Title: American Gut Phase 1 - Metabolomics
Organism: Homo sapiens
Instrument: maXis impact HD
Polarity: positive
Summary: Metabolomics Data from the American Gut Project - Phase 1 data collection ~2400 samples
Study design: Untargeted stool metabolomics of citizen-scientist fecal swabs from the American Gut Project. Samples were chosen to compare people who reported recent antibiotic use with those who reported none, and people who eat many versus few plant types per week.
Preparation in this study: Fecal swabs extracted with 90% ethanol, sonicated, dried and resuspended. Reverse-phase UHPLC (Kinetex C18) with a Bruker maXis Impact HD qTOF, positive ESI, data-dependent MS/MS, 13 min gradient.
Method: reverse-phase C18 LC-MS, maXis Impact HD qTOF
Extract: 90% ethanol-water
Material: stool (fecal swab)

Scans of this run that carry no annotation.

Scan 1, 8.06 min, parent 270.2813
mzs = np.array([270.2805,83.0842,97.0987])
intensities = np.array([999,60,45])

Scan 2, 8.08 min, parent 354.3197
mzs = np.array([331.3060,354.3215,313.2928,332.2966,311.2961,95.0189,336.3061,83.0852,132.0954,168.1820,75.0279,111.1131,320.3021,131.9749,172.0941,77.0066,79.0205,127.1112,243.2075,350.3210,101.0436,125.1262,201.1701,209.1532,80.9999,147.0819,302.1745,78.0016,175.1440,238.1881,308.3159,343.3088,275.1422,301.2526,333.3042,107.0524])
intensities = np.array([999,983,228,195,169,124,111,104,104,101,98,98,98,94,94,88,88,88,88,85,78,78,78,75,72,72,72,68,68,68,68,68,62,62,62,55])

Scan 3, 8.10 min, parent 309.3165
mzs = np.array([309.3181,109.1033,83.0822,270.2781,244.8844,205.1942,256.2654,203.8737,167.1151,275.8870,97.0985,213.8817,293.2672,291.1943])
intensities = np.array([999,347,337,310,251,203,160,155,139,128,123,118,118,107])

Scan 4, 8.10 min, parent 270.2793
mzs = np.array([270.2761,94.1121,109.1013,252.2645,101.0909,215.1851,191.1439,214.2187])
intensities = np.array([999,94,84,79,72,67,57,42])

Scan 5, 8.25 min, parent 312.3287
mzs = np.array([312.3286,270.2774,181.1618,105.0742,85.0993,310.3011,109.0980,116.1044,218.8652,111.1154])
intensities = np.array([999,183,103,101,80,75,67,67,67,65])

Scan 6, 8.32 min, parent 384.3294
mzs = np.array([384.3293,338.3387,278.1944,87.0449,140.8719,382.3553,303.3057,338.3027,173.1284,322.3116,339.3494,240.2365])
intensities = np.array([999,89,45,40,36,31,30,30,25,24,24,22])

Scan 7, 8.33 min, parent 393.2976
mzs = np.array([393.2952,149.0234,161.1279,215.0480,239.0536,169.1014,231.1149,167.1069,249.8766,391.3073,333.1542,391.1982,184.8857,318.1826])
intensities = np.array([999,253,147,106,83,77,77,74,74,70,67,67,58,51])

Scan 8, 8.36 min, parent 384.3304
mzs = np.array([384.3293,338.3400,382.3270,184.2036,285.7904,171.1377,241.0974,124.0836,169.0369,202.2086,367.2781,185.0793,339.3492,303.3074])
intensities = np.array([999,300,76,63,61,53,49,47,43,43,41,39,39,35])

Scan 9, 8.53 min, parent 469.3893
mzs = np.array([469.3831,467.5566,467.3402,466.4966,161.1334,239.1419,177.1255,242.2885,281.9749,159.0262,166.1278,449.4178,301.2737,424.3307,147.1195,407.2385,409.2904,369.2803,398.2119,450.4309,133.0857,283.2634,453.3343,369.0911,466.5664,467.4544])
intensities = np.array([999,67,57,49,42,31,30,25,25,24,24,23,22,22,20,20,20,19,19,19,18,18,18,17,15,15])

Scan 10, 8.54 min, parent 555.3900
mzs = np.array([555.3849,535.5215,553.3431,291.1787,87.0413,390.3090,89.0589,148.1226,349.2761,516.2439,333.1870,175.1369,203.1237,297.2839,537.4540,553.8492,163.0954,221.2105,501.2740,267.1598,341.1894,505.5359,509.1837,527.3410,552.6328,133.0855,285.0007,537.4023,415.2292,473.3113,177.1696,283.2955,292.0658,474.0611,89.0165,439.3143])
intensities = np.array([999,150,129,103,101,96,94,84,77,77,73,61,56,56,56,56,54,54,54,52,52,52,52,52,52,49,49,49,47,47,45,42,42,42,40,40])

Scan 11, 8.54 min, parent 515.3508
mzs = np.array([513.4127,515.3494,513.5101,512.4990,151.0922,175.1031,98.9843,431.6512,190.8945,284.2664,133.1000,177.1112,283.2675,175.1321,111.1215,203.1337,285.1731,429.3822,159.1407,233.1662,176.9609,299.0571,310.3179,322.0300,449.1386,459.2203,513.1304,513.3016,229.0023,469.3058,313.1977,184.8877,459.1820,513.7303,227.9893,229.8361])
intensities = np.array([999,416,173,143,121,112,109,109,103,103,100,91,91,88,82,79,76,76,73,73,70,67,67,67,67,67,67,67,64,64,61,58,58,58,55,55])

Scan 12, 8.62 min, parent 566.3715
mzs = np.array([566.3730,310.3074,228.2045,227.2034,282.2801,281.2972,327.3276,166.1278,312.3082,401.2899,195.1469,177.1111,133.0869,180.1275,233.1512,311.2865,490.0088,99.0786,551.4366,563.3243,199.1609,281.2620,309.2784,550.4617,400.2168,145.0890,271.2251,308.3059,399.2594,184.8845,280.9987,564.4449,417.2492,489.3987,377.2117,123.1112])
intensities = np.array([999,441,312,310,187,152,116,86,86,86,82,77,75,75,75,73,71,68,66,66,61,61,61,61,59,57,57,57,57,52,50,48,46,46,43,41])

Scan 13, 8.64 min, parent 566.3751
mzs = np.array([566.3723,310.3131,227.2008,564.3880,563.9103,281.2907,311.2936,157.1278,282.2810,563.3755,307.2689,255.2388,257.1736,367.9519,81.0691,309.3268,327.3329,564.4502,299.3077,308.0610,331.2881,208.0495,353.2257,175.1327,327.2073,529.3704,281.3238,301.3067,564.5912])
intensities = np.array([999,614,583,296,192,178,158,144,141,106,103,95,92,86,75,75,75,75,72,72,72,69,69,66,63,63,60,60,60])

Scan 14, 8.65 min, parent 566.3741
mzs = np.array([566.3734,282.2781,310.3130,227.1967,564.3748,563.3772,311.3141,299.3022,247.1321,123.0763,550.5366,117.0535,203.1333,525.7671,185.1776,209.1191,283.2648,549.4216,564.5414,87.0460,143.1044,229.0565,283.2000,309.3191,445.2625,509.3719,564.5968,280.2510,281.2894,381.2626])
intensities = np.array([999,483,286,182,128,106,98,87,66,64,60,55,55,51,47,47,47,47,47,46,46,46,46,44,44,42,42,38,38,38])

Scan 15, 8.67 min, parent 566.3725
mzs = np.array([566.3704,310.3139,282.2811,99.0806,159.0960,563.3377,300.3039,299.2962,299.3347,311.3055,101.0953,284.2915,557.7999,115.0717,177.1173,282.3142,292.3140,215.1694,419.2286,323.7085,563.3910,515.3715,564.3575,327.3282,338.9855,503.3641,137.1388,564.4040,227.1941,563.8704,228.2023,229.0890,563.5974])
intensities = np.array([999,413,411,92,92,89,83,72,72,66,64,62,62,60,60,60,60,57,57,55,55,53,53,51,51,51,49,49,47,47,43,43,41])

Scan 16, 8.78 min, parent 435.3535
mzs = np.array([98.9836,433.3000,116.9939,213.0075,194.9958,267.1705,197.0113,229.0022,214.0036,368.2192,281.1200,281.0691,199.0048,210.9869,151.1477,233.0069,282.1093,229.9953,253.1316,280.2175,311.2878,180.9783,197.9705,164.9816,171.0698,228.1661,283.0938,127.1475,255.2177,98.9382,196.9769,214.9677,247.0100,80.9729,231.0154,377.2328])
intensities = np.array([999,185,129,105,59,52,46,40,37,26,21,20,18,18,16,16,16,15,15,15,15,14,14,14,14,14,14,13,13,13,13,13,13,12,12,12])

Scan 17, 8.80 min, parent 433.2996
mzs = np.array([98.9841,433.2998,213.0071,197.0106,194.9989,116.9931,281.1063,431.3567,164.9836,217.0021,179.0022,210.9930,228.9975,247.0142,119.0868,214.0077,162.9670,85.1056,180.0138,351.1728,180.9837,214.9864,267.0980,268.8252,81.0306,215.0073,215.9920,267.1878,283.0943,217.9984,232.0191,404.2478,408.3786,90.9778,178.9637,200.9823])
intensities = np.array([999,348,133,115,107,91,80,72,67,60,55,44,44,37,37,34,33,31,31,29,28,27,27,27,25,25,25,24,24,21,21,20,19,18,18,18])

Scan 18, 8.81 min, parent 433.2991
mzs = np.array([98.9842,433.2983,213.0084,229.0012,194.9955,267.1709,210.9890,197.0108,230.0047,281.1105,178.9999,180.9806,198.9889,214.9894,116.9961,214.0058,231.0063,164.9871,199.0074,431.3557,283.0876,217.0024,267.0868,180.0009,184.0611,219.1310,351.1926,431.2615,193.1026,281.0540,99.1176,182.9842,151.0723,232.9955,247.9878,113.1329])
intensities = np.array([999,665,179,139,117,98,90,89,74,67,63,63,61,60,56,55,47,42,40,40,36,35,32,29,27,24,23,23,22,21,20,20,19,19,18,18])

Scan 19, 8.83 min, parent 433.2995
mzs = np.array([98.9840,433.2989,214.9868,213.0040,178.9996,197.0072,194.9978,229.0035,180.9817,116.9957,283.0873,198.9966,85.1016,267.0872,216.9990,281.1063,210.9882,198.0126,164.9817,182.9956,200.9894,230.0005,196.9747,267.1707,165.9811,268.0883,299.0807,305.2088,230.9933,419.3449,228.9377,233.8656,238.2268,373.6870,151.0803,249.0091])
intensities = np.array([999,873,155,133,106,102,87,75,74,71,60,55,45,44,43,42,42,40,39,38,32,32,30,30,28,25,22,22,21,21,21,21,20,20,20,20])

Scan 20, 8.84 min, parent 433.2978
mzs = np.array([98.9838,433.2985,213.0040,229.0009,116.9928,197.0107,281.1075,267.0897,194.9972,210.9898,180.9832,198.9926,247.0063,267.1685,196.9743,279.0889,214.0073,215.9958,351.1919,117.0913,232.9926,301.1018,99.1130,119.0852,149.1337,179.0004,431.2468,197.1512,213.9834,183.0041,364.1456,431.3397,113.0598,343.2618,231.0152,214.9796])
intensities = np.array([999,533,99,75,68,52,44,43,39,37,36,35,35,35,30,30,28,28,27,23,23,23,21,21,21,20,20,19,19,18,18,18,18,18,17,16])

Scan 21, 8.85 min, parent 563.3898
mzs = np.array([310.3105,561.3240,282.2823,561.3656,299.3071,311.3159,117.0919,87.0423,560.3817,247.8280,405.2910,74.8943,156.0366,233.1728,175.1312,327.3412,366.1160,87.0804,309.3406,184.0710,193.0005,241.2148,518.5247,262.1233,342.2211,429.2783,165.1272,188.9001,244.1670,90.1263,111.1143,119.0858,281.2817,437.2881,81.0220])
intensities = np.array([999,793,415,305,231,231,215,166,141,127,110,107,104,102,99,99,93,87,87,79,76,76,73,71,71,71,65,65,65,62,62,62,62,62,59])

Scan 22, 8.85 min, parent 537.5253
mzs = np.array([282.2805,299.3061,281.2928,283.2827,87.0425,371.1037,534.3278,356.0625,282.3397,168.0560,177.1124,203.1204,243.1871,249.1325,365.1655,227.0174,283.0296,456.8236,497.0209,357.2254,101.0726,200.9679,332.0237,381.3418,523.4195,184.8844,460.1495,419.2074,299.0945,421.2069,535.8489,535.8881,98.9834,109.0283,383.1805,360.7027])
intensities = np.array([999,399,386,345,244,128,114,103,100,90,90,90,90,90,90,84,84,84,84,81,76,76,76,76,76,71,71,68,65,65,65,65,62,62,62,60])

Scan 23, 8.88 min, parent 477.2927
mzs = np.array([98.9835,421.2347,365.1614,363.1719,309.1030,419.2424,475.4081,165.0969,100.0445,103.0483,300.9227,253.0372,421.6863,211.1147,137.0098,157.1251,436.3579,474.2852,474.3334,89.0598,197.0106,221.1096,477.2908,419.9872,312.3015])
intensities = np.array([999,208,200,163,123,123,104,88,85,85,85,72,72,67,64,61,59,59,59,56,56,56,56,53,51])

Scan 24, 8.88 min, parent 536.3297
mzs = np.array([282.2784,281.2968,533.3884,365.1672,299.3043,533.3414,478.2942,421.2263,477.2944,300.2852,499.2959,500.2512,309.1050,477.2254,89.0586,98.9831,153.0798,319.2183,369.2135,422.2235,431.2070,284.3017,413.1853,534.3679,223.0672,253.0426,311.9783,221.1068,237.0883,177.1118,226.0360,309.3256,296.3249,319.0097,101.0736,310.1156])
intensities = np.array([999,315,257,209,181,175,157,120,120,110,110,110,106,106,99,99,99,99,99,96,96,92,92,92,89,89,89,86,86,82,79,79,75,75,72,72])

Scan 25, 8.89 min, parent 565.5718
mzs = np.array([282.2778,565.5722,310.3091,327.3459,311.3138,186.1208,563.3368,117.0909,273.1855,283.2868,328.3364,281.3059,562.3550,563.0263,217.1463,233.1713,563.3911,323.1996,244.1629,323.7107,516.3478,175.1491,562.3148,215.1110,562.4084,554.8737,136.0623,458.2696,281.3363,283.2568,199.1628,553.2327,562.5549,171.1338,81.0307,221.1382])
intensities = np.array([999,596,513,199,153,134,134,124,99,97,93,89,87,83,77,77,77,74,68,64,64,62,62,60,60,58,54,54,52,52,50,50,50,48,46,46])

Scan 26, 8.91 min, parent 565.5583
mzs = np.array([565.5659,310.3110,282.2824,81.0313,299.3056,327.3394,309.3292,328.3386,562.3215,311.3082,117.0895,175.1308,563.3780,283.2817,340.2349,215.1480,94.0385,186.1309,273.1898,244.1650,300.3167,157.1039,562.3795,371.2321,99.0780,399.7899,437.7859,458.3046,285.2887,284.2950,374.3402,311.1410,363.2921,118.0922,427.2661])
intensities = np.array([999,915,501,233,216,213,201,171,169,154,139,131,129,126,119,114,107,107,99,97,92,89,89,84,82,79,67,67,64,62,62,59,59,57,57])

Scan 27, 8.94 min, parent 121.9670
mzs = np.array([121.9650,98.9468])
intensities = np.array([999,67])

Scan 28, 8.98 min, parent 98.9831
mzs = np.array([98.9834,99.0538,98.9604,98.9443])
intensities = np.array([999,121,89,70])

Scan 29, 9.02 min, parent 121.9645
mzs = np.array([121.9649,122.0944,122.0604])
intensities = np.array([999,124,68])

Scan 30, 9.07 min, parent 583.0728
mzs = np.array([580.3883,580.8914,558.0242,117.0899,282.2786,175.1346,581.3868,280.2670,115.0751,233.1703,447.3002,255.1601,228.8223,563.5547,267.1760,286.8519,247.8324,291.2173,246.1743,331.0711,274.1838,371.2216,157.0938,209.1290,409.2680,559.3611,244.1637,273.1873,371.7331,87.0457,325.2853,525.3502,536.2746,581.5662,475.1768])
intensities = np.array([999,567,537,402,283,233,192,152,145,138,138,135,128,128,125,125,122,122,118,115,111,111,108,108,108,108,105,105,105,101,101,101,98,98,95])

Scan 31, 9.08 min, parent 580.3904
mzs = np.array([580.3882,117.0917,244.1704,81.0318,87.0446,577.4387,537.5248,186.1233,558.0341,283.2638,341.2411,553.2770,296.2578,342.2173,115.0724,201.1548,369.2613,187.1488,242.8802,255.2232,323.3006,487.3150,233.1802,159.1208,175.1246,182.1545,226.8806,227.1961,396.2522,535.5261])
intensities = np.array([999,247,209,183,183,151,142,139,113,110,99,96,93,90,87,87,84,78,78,78,78,78,75,70,70,70,70,70,70,70])

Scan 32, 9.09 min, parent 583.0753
mzs = np.array([580.3989,580.8880,581.3912,117.0931,558.0166,581.5535,282.2826,581.2733,311.2259,581.3194,81.0298,567.2823,87.0473,187.1242,371.2362,579.8878,302.2058,186.1229,281.2975,206.1409,344.3391,164.9563,389.2513,118.0915,175.1309,244.1742,268.2995,310.3137,351.7375])
intensities = np.array([999,759,535,375,375,295,223,223,202,202,198,148,143,139,139,139,135,126,126,122,122,118,118,110,110,110,110,110,110])

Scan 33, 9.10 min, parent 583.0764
mzs = np.array([580.3881,580.8897,581.3901,558.0132,215.1456,117.0898,175.1312,244.1649,487.3295,267.1753,579.5358,157.1186,200.1245,273.1801,81.0292,310.3059,563.5454,100.0796,580.8112,87.0436,280.2601,221.1439,457.8534,186.1258,284.1931,478.3115,222.1172,329.2047,115.0734,331.7269,418.2480,505.8501,283.0491,538.6360,561.8790,580.6971])
intensities = np.array([999,616,544,501,319,300,260,230,201,174,150,145,145,134,129,121,118,115,115,112,112,110,104,102,102,102,99,99,96,96,96,96,91,91,88,88])

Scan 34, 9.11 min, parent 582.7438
mzs = np.array([580.8935,580.3851,580.5399,233.1761,280.2639,273.1874,81.0317,558.0114,282.2772,87.0423,117.0889,99.0779,410.7627,244.1469,580.3259,447.2825,102.0958,267.2767,262.2696,275.0509,579.5340,239.2386,327.3470,351.2007,101.0704,197.1071,300.3099,408.2653,580.2662,215.1434,247.8274,297.2254,401.2234,342.2173])
intensities = np.array([999,994,448,443,383,378,362,324,313,286,259,243,232,221,216,200,194,194,189,189,189,184,184,184,178,173,167,167,167,162,162,162,162,157])

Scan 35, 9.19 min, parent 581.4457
mzs = np.array([581.4422,579.5489,579.2474,117.0915,545.3640,537.5342,209.9198,239.2390,520.3425,380.2408,485.3013,87.0484,214.1405,296.2562,561.5676,282.2864,307.3051,562.6912,493.2864,80.9477,183.2164,578.6661,297.2572,564.5663,578.4688,579.4017,285.2256,291.2214,353.0304,544.3987,561.0002,107.9650,168.9697,255.1496,285.2789,290.1862])
intensities = np.array([999,226,200,125,108,99,89,89,87,78,78,75,75,75,75,71,71,71,68,66,66,66,63,63,63,63,61,61,61,61,59,56,56,56,56,56])

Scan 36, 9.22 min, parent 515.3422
mzs = np.array([98.9819,256.2652,436.3754,513.3894,513.5056,512.1891,216.9891,359.1483,431.3846,264.2693,304.7747,432.9516,89.0537,176.9614,453.2802,467.3598,262.2132,412.1548,84.0454,441.3155,456.4724,181.9567,270.2340,512.4239,488.3387,513.3413])
intensities = np.array([999,593,484,484,469,453,437,437,437,421,406,406,390,359,359,359,343,343,328,312,312,297,297,297,265,265])

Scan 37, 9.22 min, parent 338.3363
mzs = np.array([321.3114,322.3137,100.0730,321.2439,86.0588,303.3002,151.0629,292.1451,83.0825,191.1756,277.1147,296.2054,296.2918,113.1297,321.1393,114.0953,312.3400,139.1077,268.2599,163.1461,188.9442,320.2543])
intensities = np.array([999,620,586,586,551,534,517,517,465,465,465,448,448,431,431,396,396,345,327,276,276,276])

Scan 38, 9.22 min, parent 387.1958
mzs = np.array([387.1982,341.1897,385.2580,385.2888,339.3520,283.1717,101.0485,175.0998,385.3235,269.1628,341.1389,238.2200,342.1976])
intensities = np.array([999,357,303,175,172,144,126,77,72,49,46,41,41])

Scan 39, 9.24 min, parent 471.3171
mzs = np.array([468.3965,469.3391,79.0525,98.9840,209.0979,162.9035,430.9818,469.2978,348.2251,430.2458,165.0718,469.4227,422.3687,231.2116,394.3416])
intensities = np.array([999,907,477,415,415,369,369,369,338,338,323,323,307,277,277])

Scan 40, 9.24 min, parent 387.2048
mzs = np.array([341.1931,385.2478,339.3489,104.0413,299.0719,384.2767,149.1330,201.0589,284.1556,180.1672,295.1855,160.9068,198.2157,385.2872,132.9865,134.1043,346.1705,368.2954])
intensities = np.array([999,588,411,308,299,290,280,280,261,252,252,243,243,215,205,196,159,149])
